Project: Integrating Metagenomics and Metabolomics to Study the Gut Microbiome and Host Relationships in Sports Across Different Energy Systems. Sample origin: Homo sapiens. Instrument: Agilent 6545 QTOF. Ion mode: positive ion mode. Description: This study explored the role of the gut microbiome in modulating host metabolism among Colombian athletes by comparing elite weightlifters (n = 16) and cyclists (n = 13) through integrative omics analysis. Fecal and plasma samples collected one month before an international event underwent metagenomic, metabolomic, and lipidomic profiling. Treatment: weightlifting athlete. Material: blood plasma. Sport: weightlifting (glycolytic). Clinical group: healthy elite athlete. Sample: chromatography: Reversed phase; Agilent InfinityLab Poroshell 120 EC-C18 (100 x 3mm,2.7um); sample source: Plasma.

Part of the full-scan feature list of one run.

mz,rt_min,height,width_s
767.481,15.54,1.6e3,10
813.764,15.54,1.5e3,9
496.340,15.54,1.3e3,6
801.545,15.54,1.3e3,12
468.420,15.56,4.9e3,9
778.580,15.56,2.4e3,8
77.039,15.56,2.0e3,7
577.482,15.56,1.4e3,8
823.511,15.58,3.4e3,22
822.597,15.58,2.8e3,10
501.394,15.58,2.6e3,23
97.101,15.58,2.3e3,8
133.101,15.58,2.2e3,13
293.175,15.58,1.8e3,7
69.070,15.58,1.7e3,10
896.536,15.58,1.5e3,8
832.688,15.58,1.4e3,22
520.409,15.58,1.3e3,9
355.071,15.59,7.0e3,5
405.373,15.59,6.5e3,4
718.583,15.59,5.9e3,115
733.604,15.59,3.1e3,16
834.716,15.59,2.2e3,10
815.576,15.59,1.6e3,18
573.450,15.59,1.5e3,12
80.940,15.61,2.9e3,49
262.253,15.61,2.9e3,26
799.637,15.61,2.4e3,5
499.403,15.61,2.3e3,8
776.569,15.61,2.3e3,12
764.624,15.61,2.0e3,9
475.379,15.61,1.9e3,15
393.322,15.61,1.8e3,11
831.622,15.61,1.7e3,11
842.460,15.61,1.4e3,27
556.442,15.61,1.2e3,12
487.341,15.63,7.7e3,5
823.530,15.63,3.5e3,6
223.170,15.63,2.5e3,4
163.149,15.63,2.3e3,9
